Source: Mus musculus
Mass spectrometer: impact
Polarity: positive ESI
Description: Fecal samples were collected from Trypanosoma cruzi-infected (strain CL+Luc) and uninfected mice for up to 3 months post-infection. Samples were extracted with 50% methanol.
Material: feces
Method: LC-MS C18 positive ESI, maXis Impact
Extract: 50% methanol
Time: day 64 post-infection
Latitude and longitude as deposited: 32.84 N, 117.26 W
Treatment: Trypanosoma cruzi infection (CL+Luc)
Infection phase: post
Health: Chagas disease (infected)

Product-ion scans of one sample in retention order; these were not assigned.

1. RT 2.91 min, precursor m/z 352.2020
84.085	31
86.101	100
88.045	14
110.074	42
120.085	21
129.106	55
130.090	38
136.079	53
141.106	19
143.122	36
147.116	40
156.104	33
157.103	17
162.059	14
165.057	18
173.131	26
182.085	29
183.115	16
187.146	38
201.126	55
209.095	17
261.158	22

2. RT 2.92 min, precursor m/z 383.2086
72.086	23
84.085	27
86.101	87
110.076	67
120.084	27
129.106	45
130.090	44
136.079	100
147.117	59
157.136	36
159.094	30
162.058	34
171.117	17
173.132	36
178.137	17
187.110	20
187.147	27
188.072	28
223.156	22
234.127	34
244.168	48
272.121	19

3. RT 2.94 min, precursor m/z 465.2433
70.071	40
86.101	45
100.080	36
104.056	61
110.075	26
120.085	44
129.107	56
130.090	66
136.080	35
147.115	28
162.059	27
169.099	27
169.136	100
171.152	38
197.131	47
199.110	30
204.136	49
215.143	27
227.105	53
268.168	27
305.183	83
399.721	34

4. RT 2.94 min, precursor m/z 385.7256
70.070	19
72.086	19
84.086	30
86.101	100
110.075	65
116.074	16
120.085	25
129.106	50
130.091	50
136.079	76
147.117	71
156.080	18
157.137	38
159.096	19
162.059	44
188.073	21
201.127	25
215.105	22
223.156	20
244.167	85
272.126	19
384.217	19

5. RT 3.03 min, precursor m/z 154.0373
95.053	4
117.060	6
128.054	100
129.034	4
129.053	12
130.067	12
132.046	8
145.054	10
146.063	69

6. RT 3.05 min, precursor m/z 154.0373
91.055	5
102.051	10
104.054	8
117.060	6
128.053	100
129.058	43
130.070	16
132.048	24
144.047	9
145.051	5
146.063	85
147.065	7

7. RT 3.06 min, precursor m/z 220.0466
91.059	4
107.053	10
118.067	10
120.084	13
128.053	32
129.053	5
130.069	10
132.047	8
146.063	100
147.064	10
148.079	3
162.061	4
184.008	15
186.026	4
192.033	5
202.021	36
204.037	6
217.992	4

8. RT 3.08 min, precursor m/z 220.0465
95.053	5
107.052	27
108.057	5
110.076	6
117.075	5
118.069	16
120.086	10
128.053	50
129.054	10
130.071	14
132.048	13
146.063	100
147.067	12
147.119	5
162.057	10
174.028	6
184.010	18
186.022	9
192.040	5
202.020	28
203.024	6
204.035	9

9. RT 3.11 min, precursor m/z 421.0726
86.101	27
110.075	13
120.084	29
129.107	16
130.089	15
136.080	44
146.064	25
147.117	19
159.095	12
204.037	14
220.032	13
222.045	13
230.016	24
238.039	13
240.058	18
248.025	63
266.036	100
267.039	17
276.199	32
284.045	12
321.219	16
339.230	24

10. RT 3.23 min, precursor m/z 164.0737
77.043	5
89.044	5
91.059	31
93.061	6
94.070	31
95.053	4
104.054	32
105.050	10
110.064	4
116.053	13
117.061	18
118.069	50
119.053	12
122.064	92
123.067	6
128.052	7
134.064	7
136.079	13
144.049	8
146.063	38
162.058	7
164.074	100

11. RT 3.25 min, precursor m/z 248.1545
84.085	22
91.059	12
103.061	9
104.066	10
107.053	17
110.073	10
112.116	25
113.074	11
120.085	15
131.052	13
155.120	57
179.089	9
182.076	10
205.020	18
207.081	9
209.041	11
210.070	20
223.031	31
225.093	100
226.096	17
238.042	10
241.042	17

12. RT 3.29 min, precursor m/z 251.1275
84.086	13
103.058	11
107.052	9
110.075	28
120.084	17
132.997	8
151.011	8
169.023	12
177.028	6
179.039	7
187.010	31
187.032	13
191.030	8
205.019	52
209.042	17
211.038	6
213.046	7
223.031	100
225.096	6
236.040	7
241.040	46
251.130	7

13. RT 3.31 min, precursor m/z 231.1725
72.086	100
84.085	8
86.100	19
110.076	4
120.091	4
128.059	5
132.106	12
146.061	4
149.067	6
157.105	4
169.021	4
205.100	22
211.079	5
220.028	10

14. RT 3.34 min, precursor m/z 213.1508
77.043	2
79.059	16
81.075	7
83.054	6
91.058	8
93.074	33
95.053	4
97.069	7
105.048	9
105.074	7
107.090	18
121.068	2
125.063	2
133.104	13
135.120	100
136.123	5
139.077	3
149.136	7
151.116	2
153.130	2
159.121	2
177.131	3

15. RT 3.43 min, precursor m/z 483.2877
70.071	36
86.101	87
110.075	47
120.085	80
129.106	42
130.089	35
136.079	100
143.120	22
147.116	46
156.080	28
169.138	41
185.094	49
187.146	51
197.132	51
201.127	25
213.090	58
246.182	31
294.183	45
296.127	39
314.137	34
442.303	31
481.259	86

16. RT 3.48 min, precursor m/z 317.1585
84.086	12
86.101	30
110.073	6
120.084	44
121.087	7
130.070	9
130.090	10
140.073	9
147.115	9
156.102	7
157.137	10
159.094	10
162.059	8
188.073	7
202.098	10
235.110	7
245.138	96
246.142	8
273.100	9
287.045	7
315.189	7
317.158	100

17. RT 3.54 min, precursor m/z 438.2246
86.101	29
110.076	13
120.085	22
129.107	9
130.088	13
132.068	45
136.079	10
147.047	21
187.146	12
201.057	100
202.061	9
206.120	19
225.163	10
245.151	15
256.062	67
291.067	11
296.108	9
298.109	24
323.093	78
394.165	10
422.161	36
423.163	11

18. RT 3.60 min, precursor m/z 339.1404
70.070	24
84.085	20
86.101	84
103.061	14
110.076	26
116.074	27
120.085	100
121.087	26
130.091	20
136.080	14
143.120	24
172.031	28
190.041	19
208.051	16
228.106	26
239.091	13
245.105	29
251.107	16
254.111	32
260.112	19
302.175	16
330.149	14

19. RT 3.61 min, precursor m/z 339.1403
70.071	32
84.085	20
86.101	70
107.054	16
110.074	26
116.074	48
120.084	100
121.087	24
136.077	17
143.120	46
169.138	15
172.032	31
177.053	15
187.078	16
190.042	29
208.053	19
217.090	18
228.104	30
229.104	16
245.106	38
254.113	33
319.095	27

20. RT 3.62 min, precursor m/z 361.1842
84.086	2
86.101	6
110.076	5
120.083	7
121.086	2
130.070	3
136.076	2
143.088	2
147.117	2
151.077	2
159.093	2
175.121	2
187.146	2
197.132	2
201.126	2
235.081	2
289.103	2
289.163	100
290.089	2
290.169	15
291.166	2
361.185	67

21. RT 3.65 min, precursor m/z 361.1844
70.070	4
86.102	22
110.075	9
116.076	3
120.084	13
121.068	3
130.068	4
136.080	6
147.118	3
162.099	2
166.089	3
175.118	3
199.182	5
200.187	3
215.141	3
231.122	3
249.104	3
289.163	100
290.166	16
291.177	3
359.162	3
361.184	76

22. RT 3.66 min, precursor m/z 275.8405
84.085	22
86.102	25
110.075	100
111.078	12
120.086	18
130.090	18
136.090	17
156.083	10
160.080	9
162.058	33
163.061	14
181.111	24
192.081	17
198.935	15
209.105	24
216.943	11
220.027	12
223.154	13
234.955	46
240.169	9
252.964	11
264.022	9

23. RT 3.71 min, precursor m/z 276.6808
86.101	27
95.090	5
103.058	6
110.076	100
111.078	10
120.084	10
123.047	6
130.068	7
130.091	5
143.123	9
147.121	5
161.134	6
178.138	8
191.084	6
192.077	6
198.936	6
216.942	8
223.154	6
224.056	5
234.953	24
252.963	5
269.160	15

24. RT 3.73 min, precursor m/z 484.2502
86.101	10
104.056	3
108.048	7
110.074	5
120.084	16
122.063	12
126.058	10
129.106	4
138.058	16
148.042	3
156.080	4
166.053	100
167.057	5
170.121	7
204.137	3
215.142	3
221.132	6
233.097	5
251.138	3
295.168	15
341.170	4
482.285	4

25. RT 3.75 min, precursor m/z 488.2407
86.101	6
102.059	2
108.049	10
110.075	2
120.049	3
120.084	8
122.064	14
126.059	9
136.079	2
138.058	21
145.064	2
148.043	4
166.053	100
166.090	3
167.056	12
170.121	8
185.167	2
251.141	3
295.167	14
296.170	3
341.171	3
488.241	23

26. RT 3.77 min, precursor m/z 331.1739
84.086	2
86.101	1
103.058	1
107.054	2
107.090	1
110.075	3
120.085	5
123.049	1
129.108	1
136.079	1
146.063	2
152.074	1
159.096	1
173.131	1
201.113	2
228.054	1
243.092	2
259.154	100
260.159	7
261.157	2
280.053	1
331.174	85

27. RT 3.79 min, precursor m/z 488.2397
86.102	33
108.048	14
110.074	8
120.085	29
122.064	21
126.058	15
136.079	10
138.058	25
143.121	9
166.053	100
166.089	9
167.057	10
170.120	8
197.131	13
199.184	22
215.141	12
233.131	9
243.090	35
243.134	21
295.166	14
301.186	8
488.239	27

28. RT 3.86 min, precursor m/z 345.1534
84.085	9
86.101	23
93.074	11
105.074	7
110.077	12
120.086	13
130.069	13
132.087	7
147.118	12
166.087	17
185.077	8
235.085	7
237.146	8
273.133	100
274.138	14
281.095	9
287.149	9
291.079	8
299.101	13
309.089	10
327.098	13
345.153	93

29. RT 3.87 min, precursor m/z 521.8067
70.071	13
86.102	51
110.074	17
116.074	22
120.085	66
136.079	29
143.122	25
147.116	18
170.084	11
171.118	17
185.096	11
199.184	22
200.094	13
201.128	13
218.105	100
219.107	13
228.089	17
229.158	22
263.141	12
313.176	18
331.189	23
363.217	13

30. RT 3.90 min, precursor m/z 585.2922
86.101	6
116.074	5
120.085	12
122.064	9
126.058	5
136.079	3
138.058	12
166.053	100
167.056	11
181.101	3
187.146	3
200.142	5
228.137	3
251.142	5
279.133	3
295.167	21
296.171	5
323.160	4
412.257	7
413.261	3
541.265	9
585.292	40

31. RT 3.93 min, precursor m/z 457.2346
86.102	28
107.054	19
110.075	9
120.084	19
126.096	29
129.106	9
130.089	15
136.079	9
143.122	17
144.105	32
147.116	9
199.183	12
201.128	9
206.121	100
207.122	16
227.178	10
229.158	25
291.173	17
292.155	25
309.182	46
310.186	9
455.232	7

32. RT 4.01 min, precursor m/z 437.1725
70.071	6
86.100	9
120.085	14
130.090	5
136.078	7
167.071	5
181.052	6
206.120	8
263.081	12
281.094	7
292.227	6
348.089	7
349.071	12
350.076	6
366.098	10
367.097	5
378.098	100
379.102	33
420.145	39
421.148	12
435.202	9
437.172	11

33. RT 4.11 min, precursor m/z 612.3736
86.101	38
143.122	12
157.137	100
171.116	20
185.132	51
199.111	12
204.137	14
227.105	34
242.152	65
270.184	34
318.179	23
327.241	28
340.188	18
341.220	13
355.236	21
393.243	16
431.262	16
454.305	13
460.251	12
478.263	22
518.255	13
536.266	27

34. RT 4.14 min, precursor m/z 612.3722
86.101	36
143.122	18
157.137	100
171.115	20
185.131	55
204.138	13
227.105	31
242.152	74
270.184	31
318.179	30
327.241	25
340.189	20
341.219	14
355.235	22
393.240	14
431.261	19
462.267	31
466.234	47
467.241	34
468.247	19
536.264	19
591.319	15

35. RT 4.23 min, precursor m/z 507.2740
86.100	13
120.086	14
126.024	15
136.078	7
145.107	7
147.116	7
149.064	6
161.135	7
173.130	6
180.104	10
203.147	8
204.092	7
213.159	11
214.168	7
221.158	12
382.260	33
383.257	10
435.255	45
436.258	13
505.264	6
505.313	7
507.278	100

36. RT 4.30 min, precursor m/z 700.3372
86.101	6
120.085	5
271.148	5
301.157	8
303.173	7
408.160	8
450.170	91
451.176	66
452.179	25
453.177	6
536.232	9
573.239	20
574.244	15
575.251	35
576.260	29
577.266	23
578.271	7
656.187	18
657.187	8
658.181	5
698.325	58
700.336	100

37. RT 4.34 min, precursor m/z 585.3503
70.071	18
86.102	15
120.084	36
157.101	91
169.136	28
175.122	28
185.095	100
197.131	16
215.104	16
263.139	15
271.179	19
284.162	20
297.147	63
312.158	43
343.166	68
399.190	54
488.319	16
498.258	22
541.837	17
559.355	51
560.365	18
585.349	20

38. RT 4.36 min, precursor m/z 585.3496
70.069	8
86.101	8
120.083	10
157.100	31
158.101	7
169.137	13
175.122	13
185.095	38
197.130	7
215.104	8
284.163	10
297.149	11
312.156	20
343.167	100
344.174	8
399.188	23
400.188	7
466.232	8
498.257	8
559.355	22
560.359	8
585.352	8

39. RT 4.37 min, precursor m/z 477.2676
86.102	2
110.076	2
120.085	4
124.080	3
126.095	2
180.101	2
247.093	2
325.149	3
333.173	2
334.176	2
347.205	2
351.185	8
352.191	2
369.199	3
370.198	2
387.079	2
405.247	67
406.249	17
407.253	3
433.160	3
451.170	2
477.268	100

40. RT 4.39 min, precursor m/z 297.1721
83.090	19
107.054	19
110.071	21
119.089	12
120.084	13
124.079	44
125.086	14
126.094	33
136.080	21
164.074	35
180.104	14
211.124	58
212.129	27
225.138	29
226.147	10
269.126	14
270.131	11
271.151	27
283.147	28
284.153	12
285.162	100
286.165	22

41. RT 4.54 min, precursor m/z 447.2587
95.090	2
110.075	5
124.079	16
125.083	3
133.035	2
134.031	5
140.110	13
150.060	2
156.079	4
223.138	3
253.192	6
279.236	2
287.203	2
293.212	2
317.193	3
351.181	3
369.197	2
375.237	97
376.240	22
377.242	3
445.256	3
447.258	100

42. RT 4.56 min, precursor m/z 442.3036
84.086	11
86.100	7
103.080	10
110.074	8
119.089	7
120.084	8
124.080	29
130.067	6
131.075	49
137.062	11
140.109	24
147.118	6
149.100	6
159.120	12
177.057	9
228.050	20
243.138	5
253.196	20
256.051	6
375.237	100
439.179	6
440.308	8

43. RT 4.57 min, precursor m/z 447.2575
88.026	2
95.091	2
110.076	4
120.087	2
124.079	12
134.031	2
136.066	3
140.111	11
147.119	2
156.080	3
159.121	2
173.135	2
253.194	7
271.208	3
351.184	3
369.194	3
375.236	100
376.240	25
377.243	1
389.254	2
445.256	4
447.257	90

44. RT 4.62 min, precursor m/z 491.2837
84.085	2
86.102	2
107.089	2
120.083	2
180.105	5
204.069	4
233.164	3
284.236	2
287.167	3
303.177	2
333.174	2
351.185	8
361.219	2
367.132	3
369.148	3
369.195	4
370.200	2
419.262	83
420.265	19
421.269	3
489.322	4
491.284	100

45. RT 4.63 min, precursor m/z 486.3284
86.101	9
103.080	10
110.076	17
131.073	44
147.119	9
149.100	7
156.081	19
161.134	9
180.102	8
189.118	9
233.167	11
271.146	9
331.165	28
351.185	14
353.252	7
359.160	99
360.161	27
369.192	17
419.262	100
483.280	8
483.325	13
484.287	16

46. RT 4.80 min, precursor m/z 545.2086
299.176	100
300.182	29
355.265	36
356.270	16
393.210	8
409.180	9
411.219	21
412.222	7
427.195	9
429.228	19
429.302	24
430.302	11
447.244	22
448.245	10
465.252	8
465.339	9
509.188	8
527.199	55
528.199	14
543.291	13
543.327	12
545.213	22

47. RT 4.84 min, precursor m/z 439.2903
59.056	4
85.035	4
103.079	31
104.084	7
107.090	6
109.105	4
120.085	4
123.049	12
131.074	100
132.077	9
137.062	24
145.102	5
149.136	4
159.120	6
173.136	5
277.182	8
308.070	7
351.086	5
353.218	4
379.213	7
437.210	5
437.247	7

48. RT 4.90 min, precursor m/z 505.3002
145.105	1
147.122	1
157.105	1
159.122	2
187.148	1
199.152	1
213.169	1
245.159	2
355.265	16
356.266	4
371.260	2
373.276	5
374.275	2
433.279	70
434.282	16
435.284	4
485.289	1
502.320	2
503.235	1
503.294	3
503.334	3
505.299	100

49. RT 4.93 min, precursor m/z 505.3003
136.080	1
147.121	2
155.110	1
161.134	1
182.084	1
184.064	4
200.096	4
229.160	1
313.178	3
355.266	12
356.269	3
373.273	3
411.255	2
433.279	44
434.282	13
435.287	2
447.299	4
487.286	1
502.293	1
503.296	4
503.329	4
505.299	100

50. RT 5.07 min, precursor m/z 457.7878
105.074	6
109.107	6
121.106	6
131.074	11
145.104	8
147.119	5
149.100	21
149.135	8
159.118	10
161.099	5
173.136	6
189.130	11
333.177	5
351.188	5
355.269	9
369.196	6
371.212	7
389.252	100
390.255	11
431.277	5
447.236	8
456.260	5

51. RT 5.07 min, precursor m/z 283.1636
81.075	12
95.090	14
105.073	14
107.090	14
131.090	11
133.105	18
143.057	10
145.105	15
147.121	12
159.120	24
178.102	12
187.110	17
191.111	10
196.112	14
197.111	21
199.151	10
200.116	23
206.117	59
215.122	70
224.127	100
233.133	33
269.107	12

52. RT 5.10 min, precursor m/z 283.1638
95.091	12
105.074	24
107.088	14
119.088	17
143.059	10
145.104	13
147.120	10
159.120	29
178.094	10
187.110	17
190.096	11
196.098	17
196.114	17
197.111	18
200.118	19
206.117	55
215.122	78
224.128	100
233.133	20
251.100	12
269.107	13
271.122	11

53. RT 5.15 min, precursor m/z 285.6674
81.075	9
95.090	11
105.073	14
119.089	12
133.104	10
145.105	10
147.120	10
159.120	15
161.136	13
187.109	10
190.098	12
191.109	8
196.098	15
197.112	15
200.116	16
203.105	11
206.118	43
215.123	84
224.128	100
233.133	31
269.109	12
271.122	11

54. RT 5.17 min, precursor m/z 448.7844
95.089	6
107.091	6
124.080	100
125.083	7
138.096	7
140.110	81
141.114	7
145.106	7
159.120	14
161.138	7
173.134	6
216.108	7
253.194	45
355.266	28
356.270	10
410.263	6
411.222	11
429.233	27
430.235	9
445.229	7
446.267	50
447.244	76

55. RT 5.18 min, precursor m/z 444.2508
94.068	3
120.083	3
122.064	16
124.080	35
124.115	3
138.095	100
139.098	11
140.110	27
141.115	3
207.152	19
208.155	3
233.166	4
235.147	7
251.178	45
252.180	11
253.194	13
279.174	8
317.188	2
355.267	3
400.224	4
429.233	4
444.252	20

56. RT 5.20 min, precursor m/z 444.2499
94.069	5
120.086	5
122.063	15
124.080	34
125.082	3
135.122	3
138.095	100
139.098	11
140.110	33
157.104	3
207.152	20
233.165	3
235.145	7
235.180	3
251.178	41
252.181	8
253.193	13
254.198	3
279.172	9
400.221	3
429.233	5
444.250	15

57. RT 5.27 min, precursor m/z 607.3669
121.104	1
180.104	1
275.193	1
279.232	1
289.155	2
335.193	2
355.264	1
467.244	6
468.256	1
469.260	2
480.250	1
485.262	7
487.271	2
535.345	19
536.349	5
537.350	1
565.216	2
583.229	2
589.317	1
604.373	2
605.343	2
607.368	100

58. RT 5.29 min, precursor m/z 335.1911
93.073	4
95.092	6
105.075	5
107.091	4
109.105	7
123.048	7
128.989	7
137.065	5
149.064	8
151.040	5
157.102	4
159.119	6
181.059	5
240.146	4
249.113	5
317.180	24
318.187	5
335.191	100

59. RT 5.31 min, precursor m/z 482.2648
86.102	6
120.083	2
158.100	11
160.079	2
160.114	2
166.089	3
169.137	6
176.110	28
177.113	3
188.147	10
245.168	5
269.188	2
279.172	3
289.192	27
290.194	4
317.180	28
318.184	5
335.190	100
336.193	19
337.192	2
353.201	65
354.203	11

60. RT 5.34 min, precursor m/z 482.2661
86.100	3
128.074	2
132.082	2
158.099	4
160.078	2
169.136	2
169.173	2
176.110	9
188.145	5
241.156	8
245.169	2
279.172	2
289.192	10
290.198	2
317.180	27
318.183	5
335.191	100
336.194	16
337.197	4
353.201	70
354.204	13
355.205	2
